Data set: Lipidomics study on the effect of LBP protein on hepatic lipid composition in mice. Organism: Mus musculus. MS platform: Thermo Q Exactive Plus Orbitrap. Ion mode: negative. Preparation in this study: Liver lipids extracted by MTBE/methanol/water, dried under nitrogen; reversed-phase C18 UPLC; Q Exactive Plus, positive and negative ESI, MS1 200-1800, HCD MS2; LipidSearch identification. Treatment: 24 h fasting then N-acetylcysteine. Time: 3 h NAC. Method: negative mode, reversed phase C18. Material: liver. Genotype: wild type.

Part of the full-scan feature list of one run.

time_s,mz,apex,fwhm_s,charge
1253,806.5908,7.2e4,13,-
1253,859.6899,7.1e4,13,1
1253,870.5481,6.7e4,7,1
1254,249.9778,7.7e5,11,1
1254,239.9491,1.9e5,7,-
1254,352.8535,1.6e5,7,-
1256,650.8682,6.2e4,40,-
1257,225.8969,1.2e5,9,-
1259,850.5611,4.7e5,13,1
1259,805.5800,1.6e5,7,-
1259,747.5665,6.8e4,11,1
1260,802.5612,9.9e5,7,1
1260,826.5612,7.9e5,7,1
1260,885.5505,4.2e5,13,1
1260,857.6757,1.4e5,13,1
1260,540.3308,1.3e5,7,1
1260,832.6027,1.1e5,7,1
1260,740.5231,7.7e4,7,-
1260,568.3628,6.3e4,7,-
1260,831.6600,6.3e4,13,-
1267,226.9659,6.4e4,52,1
1269,362.9408,9.6e4,51,-
1325,215.0139,8.0e4,11,-
1399,215.0140,7.8e4,7,-
